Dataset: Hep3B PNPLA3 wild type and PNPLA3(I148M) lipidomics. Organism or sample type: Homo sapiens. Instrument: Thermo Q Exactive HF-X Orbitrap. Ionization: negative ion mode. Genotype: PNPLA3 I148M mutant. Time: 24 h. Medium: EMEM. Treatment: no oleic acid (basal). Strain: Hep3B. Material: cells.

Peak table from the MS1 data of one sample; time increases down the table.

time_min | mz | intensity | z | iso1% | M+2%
0.79 | 273.8271 | 3.8e5 | - | - | -
0.79 | 275.8240 | 3.7e5 | - | - | -
0.79 | 217.8651 | 3.3e5 | - | - | -
0.79 | 215.8680 | 3.1e5 | - | - | -
0.79 | 214.4837 | 2.3e5 | - | - | -
0.79 | 229.9201 | 1.1e5 | - | - | -
0.79 | 217.8495 | 7.4e4 | - | - | -
0.81 | 211.8303 | 2.8e5 | - | - | -
0.81 | 343.9098 | 1.6e5 | - | - | -
0.81 | 206.8394 | 1.3e5 | - | - | -
0.81 | 295.8733 | 9.7e4 | - | - | -
0.81 | 220.8542 | 8.8e4 | - | - | -
0.82 | 214.4877 | 1.9e5 | - | - | -
0.82 | 208.8365 | 1.1e5 | - | - | -
0.82 | 279.0387 | 9.7e4 | - | - | -
0.84 | 225.8969 | 6.9e4 | - | - | -
0.85 | 292.0722 | 3.3e5 | - | - | -
0.85 | 270.7979 | 2.4e5 | - | - | -
0.85 | 266.8039 | 2.1e5 | - | - | -
0.85 | 326.7592 | 9.8e4 | - | - | -
0.85 | 232.9141 | 5.8e4 | - | - | -
0.87 | 288.8583 | 3.8e5 | - | - | -
0.87 | 322.8928 | 3.6e5 | - | - | -
0.87 | 254.9053 | 3.3e5 | - | - | -
0.87 | 364.8776 | 3.3e5 | - | - | -
0.87 | 370.0883 | 3.0e5 | 1 | 12 | -
0.87 | 312.8641 | 2.2e5 | - | - | -
0.87 | 220.8707 | 2.0e5 | - | - | -
0.87 | 366.8745 | 1.8e5 | - | - | -
0.87 | 356.8459 | 1.5e5 | - | - | -
0.87 | 360.0595 | 1.4e5 | - | - | -
0.87 | 256.9026 | 1.3e5 | - | - | -
0.87 | 302.8345 | 1.3e5 | - | - | -
0.87 | 314.8614 | 1.3e5 | - | - | -
0.87 | 424.8331 | 1.2e5 | - | - | -
0.87 | 382.8483 | 1.1e5 | - | - | -
0.87 | 294.0693 | 9.6e4 | - | - | -
0.88 | 282.0359 | 2.8e5 | - | - | -
0.88 | 400.9091 | 2.6e5 | - | - | -
0.88 | 312.0948 | 1.9e5 | - | - | -
0.88 | 369.0437 | 1.5e5 | - | - | -
0.88 | 468.8965 | 1.4e5 | - | - | -
0.88 | 243.0618 | 1.3e5 | - | - | -
0.88 | 298.9427 | 1.3e5 | - | - | -
0.88 | 510.8814 | 1.2e5 | - | - | -
0.88 | 289.0675 | 7.9e4 | - | - | -
0.88 | 536.8838 | 7.6e4 | - | - | -
0.88 | 588.8971 | 6.0e4 | - | - | -
0.88 | 646.8558 | 4.0e4 | - | - | -
0.89 | 218.1029 | 3.1e5 | 1 | 11 | -
0.89 | 520.9101 | 1.1e5 | - | - | -
0.89 | 310.9308 | 9.7e4 | - | - | -
0.89 | 259.0974 | 4.7e4 | - | - | -
0.89 | 226.9943 | 4.5e4 | - | - | -
0.91 | 242.9433 | 2.1e5 | - | - | -
0.91 | 213.0553 | 7.3e4 | - | - | -
0.91 | 331.1328 | 6.5e4 | - | - | -
0.91 | 578.8687 | 5.8e4 | - | - | -
0.91 | 205.0327 | 5.7e4 | - | - | -
0.91 | 224.9989 | 5.1e4 | - | - | -
0.91 | 251.0956 | 5.0e4 | - | - | -
0.92 | 216.8791 | 5.3e4 | - | - | -
0.92 | 239.0922 | 5.2e4 | - | - | -
0.92 | 227.0921 | 5.0e4 | - | - | -
0.92 | 294.9531 | 4.4e4 | - | - | -
0.92 | 222.0798 | 4.2e4 | - | - | -
0.92 | 257.0818 | 4.1e4 | - | - | -
0.92 | 380.0821 | 4.0e4 | - | - | -
0.92 | 262.9000 | 3.9e4 | - | - | -
0.94 | 238.0718 | 1.3e5 | - | - | -
0.94 | 226.9656 | 8.1e4 | - | - | -
0.94 | 219.8781 | 5.7e4 | - | - | -
0.94 | 335.1288 | 5.2e4 | - | - | -
0.94 | 220.8770 | 5.1e4 | - | - | -
0.96 | 227.0710 | 3.9e5 | 1 | 17 | -
0.96 | 447.1342 | 2.0e5 | 1 | 19 | -
0.96 | 211.0971 | 1.2e5 | 1 | 15 | -
0.96 | 333.1130 | 8.6e4 | 1 | 21 | -
0.96 | 304.1091 | 8.5e4 | - | - | -
0.96 | 222.8778 | 7.3e4 | - | - | -
0.96 | 351.1237 | 6.4e4 | 1 | 27 | -
0.96 | 543.0730 | 5.9e4 | - | - | -
0.96 | 623.2436 | 5.2e4 | 1 | 40 | -
0.96 | 262.0747 | 4.1e4 | - | - | -
0.97 | 411.1601 | 2.0e5 | 1 | 29 | -
0.97 | 517.2019 | 8.7e4 | 1 | 39 | -
0.97 | 287.0674 | 5.7e4 | - | - | -
0.97 | 923.4835 | 3.9e4 | - | - | -
0.99 | 242.1758 | 2.2e5 | 1 | 15 | -
0.99 | 473.1813 | 9.3e4 | 1 | 35 | -
0.99 | 229.0866 | 4.3e4 | - | - | -
1.00 | 285.0768 | 9.4e4 | 1 | 19 | -
1.02 | 295.1549 | 1.2e5 | 1 | 19 | -
1.02 | 922.4808 | 6.8e4 | - | - | -
1.02 | 445.1866 | 4.9e4 | 1 | 21 | -
1.02 | 221.0815 | 4.7e4 | - | - | -
1.04 | 258.0771 | 1.3e5 | 1 | 19 | -
1.04 | 491.1922 | 1.2e5 | 1 | 26 | -
1.05 | 435.1728 | 4.0e4 | - | - | -
1.07 | 433.1402 | 2.4e5 | 1 | 25 | 6
